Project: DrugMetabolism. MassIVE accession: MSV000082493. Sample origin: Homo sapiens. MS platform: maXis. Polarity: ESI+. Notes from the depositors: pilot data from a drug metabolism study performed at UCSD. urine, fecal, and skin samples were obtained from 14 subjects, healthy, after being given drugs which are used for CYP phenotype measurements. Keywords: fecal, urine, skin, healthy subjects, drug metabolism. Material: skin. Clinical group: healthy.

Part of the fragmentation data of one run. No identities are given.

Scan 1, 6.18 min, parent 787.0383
MAIN PEAKS: [787.0421]
OTHER PEAKS: [117.0865, 175.1364, 261.1194, 365.1381, 366.1405, 783.5525, 783.5909, 784.0491, 784.5800]

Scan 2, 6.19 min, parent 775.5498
MAIN PEAKS: [99.0775, 117.0894, 186.1218, 215.1442, 233.1708, 244.1637, 273.1871, 331.2179, 505.3370, 621.4177]

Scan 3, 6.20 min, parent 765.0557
MAIN PEAKS: [115.0736, 117.0879, 157.1197, 166.1273, 175.1306, 204.1544, 233.1732, 262.1998, 291.2170, 349.2561]

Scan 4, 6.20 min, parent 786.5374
MAIN PEAKS: [786.5363]
OTHER PEAKS: [175.1362, 243.0995, 260.2389, 365.1387, 588.5494, 783.5195, 783.6030, 784.0631, 784.5762]

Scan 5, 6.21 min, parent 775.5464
MAIN PEAKS: [101.0921, 157.1215, 175.1311, 186.1223, 215.1458, 233.1732, 273.1868, 302.2093, 447.2883, 505.3309]

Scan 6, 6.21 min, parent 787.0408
MAIN PEAKS: [785.5232, 787.0380]
OTHER PEAKS: [302.2093, 365.1379, 688.8687, 783.5558, 783.6143, 784.0532, 784.5576, 785.1761]

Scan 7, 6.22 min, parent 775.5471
MAIN PEAKS: [115.0727, 117.0878, 175.1322, 185.1162, 186.1232, 215.1455, 244.1658, 273.1868, 302.2083, 621.4202]

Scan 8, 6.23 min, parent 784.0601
MAIN PEAKS: [117.0860, 186.1248, 244.1640, 337.1095, 365.1386, 389.2521, 563.3819, 564.3615, 737.5112, 775.5443]

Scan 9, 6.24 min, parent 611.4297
MAIN PEAKS: [423.3627, 424.3677, 611.4257]
OTHER PEAKS: [115.1089, 135.1096, 217.1042, 277.1286, 608.6455, 608.8936, 609.5085]

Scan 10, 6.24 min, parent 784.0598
MAIN PEAKS: [81.0267, 117.0873, 273.1809, 365.1378, 366.1446, 505.3395, 563.3679, 781.6187, 782.5296, 784.0568]

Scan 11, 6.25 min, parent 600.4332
MAIN PEAKS: [81.0262, 115.1076, 117.0882, 173.1527, 175.1313, 185.1345, 214.1543, 231.1956, 243.1763, 365.1420]

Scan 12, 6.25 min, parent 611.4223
MAIN PEAKS: [611.4232]
OTHER PEAKS: [174.1553, 243.1689, 267.1581, 365.1336, 423.3671, 424.3646, 590.5508, 609.4827, 609.5139]

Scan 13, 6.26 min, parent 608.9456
MAIN PEAKS: [115.1098, 161.1338, 173.1504, 177.1274, 214.1567, 243.1780, 281.2754, 365.1308, 423.3744, 424.3645]

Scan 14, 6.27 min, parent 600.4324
MAIN PEAKS: [81.0265, 115.1092, 117.0885, 173.1525, 185.1321, 214.1540, 231.1937, 243.1748, 272.1944, 289.2364]

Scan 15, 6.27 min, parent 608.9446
MAIN PEAKS: [185.1323, 214.1542, 243.1829, 291.2259, 382.2013, 389.2503, 423.3756, 605.4376, 606.4927, 608.9370]

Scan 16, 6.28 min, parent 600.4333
MAIN PEAKS: [81.0263, 115.1088, 117.0883, 173.1515, 185.1325, 214.1561, 231.1946, 243.1778, 272.1998, 485.3482]

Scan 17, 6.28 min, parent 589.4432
MAIN PEAKS: [115.1093, 117.0886, 173.1503, 175.1321, 233.1794, 291.2157, 586.0500]
OTHER PEAKS: [99.0797, 115.0708, 116.1125]

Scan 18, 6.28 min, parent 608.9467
MAIN PEAKS: [81.0276, 115.1072, 173.1500, 185.1316, 214.1528, 243.1767, 423.3523, 429.2795, 600.4321, 608.9407]

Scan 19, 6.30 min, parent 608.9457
MAIN PEAKS: [173.1544, 185.1338, 214.1517, 243.1798, 272.1963, 565.4158, 604.6510, 605.4254, 605.4680, 608.9487]

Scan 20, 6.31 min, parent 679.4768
MAIN PEAKS: [337.1051, 365.1371, 366.1388]
OTHER PEAKS: [117.0882, 338.1012, 367.1409, 438.2861, 677.4535, 677.4846, 677.5715]

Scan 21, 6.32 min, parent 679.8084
MAIN PEAKS: [337.1043, 365.1370]
OTHER PEAKS: [244.1646, 267.1801, 338.1071, 366.1391, 367.1367, 409.2693, 677.4576, 678.1194]

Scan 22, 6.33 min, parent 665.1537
MAIN PEAKS: [99.0751, 117.0907, 137.1060, 175.1308, 233.1788, 551.3319, 661.4681, 662.3646, 663.4598, 663.5046]

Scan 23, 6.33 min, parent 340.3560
MAIN PEAKS: [163.0727, 338.1049, 340.3602]
OTHER PEAKS: [105.0253, 137.0581, 295.1165, 303.3001, 316.0614, 322.2998, 338.3391]

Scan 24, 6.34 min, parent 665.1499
MAIN PEAKS: [108.0822, 117.0876, 137.1049, 157.1226, 175.1305, 233.1773, 551.3348, 607.3948, 662.4598, 663.4588]

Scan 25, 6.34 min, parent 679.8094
MAIN PEAKS: [337.1060, 365.1361, 366.1411]
OTHER PEAKS: [175.1371, 273.1864, 338.1096, 467.3055, 603.4426, 663.4521, 677.4658]

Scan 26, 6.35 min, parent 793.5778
MAIN PEAKS: [99.0743, 108.0831, 117.0879, 166.1257, 175.1327, 204.1557, 233.1755, 262.1960, 291.2174, 320.2425]

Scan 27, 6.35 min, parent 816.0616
MAIN PEAKS: [814.5481, 816.0614]
OTHER PEAKS: [117.0892, 166.1176, 186.1223, 331.2225, 337.1029, 621.4051, 812.5650, 813.5807]

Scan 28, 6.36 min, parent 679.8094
MAIN PEAKS: [337.1057, 365.1358, 366.1355]
OTHER PEAKS: [81.0272, 117.0880, 311.3279, 409.7721, 583.3879, 663.4476, 677.4642]

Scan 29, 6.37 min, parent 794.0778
MAIN PEAKS: [87.0389, 108.0821, 115.0697, 117.0878, 137.1052, 157.1240, 166.1227, 175.1309, 204.1536, 233.1726]

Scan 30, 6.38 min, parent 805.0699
MAIN PEAKS: [117.0897, 175.1337, 186.1252, 215.1454, 244.1659, 273.1845, 389.2513, 447.2961, 505.3333, 621.4146]

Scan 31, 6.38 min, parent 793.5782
MAIN PEAKS: [108.0828, 115.0704, 117.0883, 137.1033, 166.1255, 175.1314, 204.1536, 233.1749, 262.1951, 291.2186]

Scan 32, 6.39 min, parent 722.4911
MAIN PEAKS: [495.2660, 551.3302, 607.3924, 608.3934, 663.4547, 664.4561, 685.4330]
OTHER PEAKS: [117.0869, 439.2016, 552.3373]

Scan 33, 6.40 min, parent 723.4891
MAIN PEAKS: [495.2669, 551.3300, 607.3936, 608.3949, 663.4532, 664.4556, 685.4323]
OTHER PEAKS: [383.1429, 552.3320, 665.4612]

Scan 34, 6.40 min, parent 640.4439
MAIN PEAKS: [640.4445]
OTHER PEAKS: [117.0902, 121.0949, 151.1208, 307.1774, 411.3670, 559.4048, 637.4974, 637.9578, 638.4697]

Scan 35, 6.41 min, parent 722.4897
MAIN PEAKS: [495.2672, 551.3298, 607.3907, 608.3950, 663.4539, 664.4582, 685.4337]
OTHER PEAKS: [439.2032, 552.3314, 665.4616]

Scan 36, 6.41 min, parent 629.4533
MAIN PEAKS: [115.1084, 117.0900, 173.1508, 185.1331, 214.1531, 231.1963, 233.1748, 272.2078, 311.2206, 369.2738]

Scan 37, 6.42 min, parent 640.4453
MAIN PEAKS: [640.4443]
OTHER PEAKS: [87.0401, 115.1049, 175.1580, 195.1306, 214.1555, 272.1976, 288.9686, 483.3739, 638.4727]

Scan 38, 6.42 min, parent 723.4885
MAIN PEAKS: [551.3284, 607.3913, 663.4543, 664.4578, 685.4338]
OTHER PEAKS: [495.2664, 552.3315, 608.3973, 665.4600, 686.4385]

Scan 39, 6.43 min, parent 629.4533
MAIN PEAKS: [81.0262, 115.1076, 117.0889, 173.1526, 185.1332, 214.1542, 231.1936, 233.1731, 243.1757, 272.1938]

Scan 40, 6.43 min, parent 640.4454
MAIN PEAKS: [640.4454]
OTHER PEAKS: [123.0783, 185.1370, 231.1975, 272.1947, 372.3503, 619.4581, 637.4569, 637.5400, 638.4654]

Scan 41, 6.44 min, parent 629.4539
MAIN PEAKS: [81.0269, 115.1087, 117.0880, 173.1523, 185.1328, 214.1547, 231.1947, 233.1777, 243.1752]
OTHER PEAKS: [272.1977]

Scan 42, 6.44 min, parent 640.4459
MAIN PEAKS: [640.4445]
OTHER PEAKS: [115.1074, 117.0854, 173.1544, 214.1535, 231.1974, 243.1756, 629.4508, 637.9543, 638.4760]

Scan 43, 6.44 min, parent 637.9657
MAIN PEAKS: [173.1511, 199.1798, 211.0912, 214.1587, 243.1826, 272.2004, 330.7444, 618.4450, 635.4702, 637.9612]

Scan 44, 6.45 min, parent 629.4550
MAIN PEAKS: [81.0266, 115.1078, 117.0881, 173.1522, 175.1294, 185.1344, 214.1548, 231.1957, 243.1749, 272.1981]

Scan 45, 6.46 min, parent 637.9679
MAIN PEAKS: [99.0782, 115.1067, 117.0888, 173.1507, 214.1514, 327.0503, 337.1015, 443.2760, 635.4602, 637.9590]

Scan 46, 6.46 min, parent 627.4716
MAIN PEAKS: [81.0274, 115.1072, 117.0855, 173.1536, 185.1338, 214.1546, 231.1961, 243.1775, 624.0315, 625.0341]

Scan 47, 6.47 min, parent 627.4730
MAIN PEAKS: [81.0260, 115.1084, 173.1511, 175.1306, 185.1320, 214.1548, 231.1969, 243.1753, 624.0349, 625.0339]

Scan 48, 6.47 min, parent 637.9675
MAIN PEAKS: [115.1077, 173.1515, 214.1580, 272.1901, 301.7128, 429.2832, 629.9606, 631.0439, 634.4397, 635.5123]

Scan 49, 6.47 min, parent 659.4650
MAIN PEAKS: [383.1443, 439.2044, 495.2683, 551.3264, 607.3924, 608.3955]
OTHER PEAKS: [173.1536, 327.0795, 496.2706, 552.3290]

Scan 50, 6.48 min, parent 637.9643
MAIN PEAKS: [81.0276, 115.1089, 175.1340, 214.1534, 233.1733, 282.2499, 283.2634, 325.1929, 635.3754, 635.5372]

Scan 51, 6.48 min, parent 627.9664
MAIN PEAKS: [115.1084, 173.1525, 175.1305, 214.1524, 231.1956, 243.1726, 311.2147, 429.2802, 625.0358]
OTHER PEAKS: [81.0252]

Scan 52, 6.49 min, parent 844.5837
MAIN PEAKS: [841.8967, 842.6025, 844.5816]
OTHER PEAKS: [117.0878, 137.1055, 175.1303, 210.1449, 376.1914, 531.3963, 840.6653]

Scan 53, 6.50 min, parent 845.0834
MAIN PEAKS: [843.5754, 845.0840]
OTHER PEAKS: [349.2608, 366.1342, 738.5110, 841.5911, 841.9168, 842.1135, 842.5560, 842.6164]

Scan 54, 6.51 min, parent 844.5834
MAIN PEAKS: [844.5787]
OTHER PEAKS: [117.0919, 337.2365, 447.2943, 505.3398, 679.4646, 841.5763, 841.9172, 842.1151, 842.5888]

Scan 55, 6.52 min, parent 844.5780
MAIN PEAKS: [844.5804]
OTHER PEAKS: [99.0800, 117.0887, 186.1227, 563.3797, 841.5834, 841.6291, 841.9106, 842.1011, 842.6022]

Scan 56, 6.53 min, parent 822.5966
MAIN PEAKS: [108.0821, 115.0732, 117.0881, 137.1064, 166.1244, 175.1306, 204.1528, 233.1771, 291.2155, 367.2727]

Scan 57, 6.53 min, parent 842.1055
MAIN PEAKS: [87.0411, 101.0918, 117.0929, 175.1292, 215.1415, 233.1755, 337.1096, 505.3343, 621.4173, 842.0961]

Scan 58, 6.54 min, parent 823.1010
MAIN PEAKS: [108.0801, 117.0882, 137.1046, 157.1235, 166.1277, 175.1318, 204.1550, 233.1765, 262.1966, 291.2167]

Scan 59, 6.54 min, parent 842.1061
MAIN PEAKS: [117.0874, 137.1070, 157.1220, 175.1290, 244.1657, 331.2224, 365.1356, 621.4220, 737.5114, 842.0988]

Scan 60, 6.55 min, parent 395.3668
MAIN PEAKS: [81.0640, 133.0993, 145.0974, 159.1115, 165.1652, 216.1801, 237.1341, 255.2093, 301.0399, 337.1116]
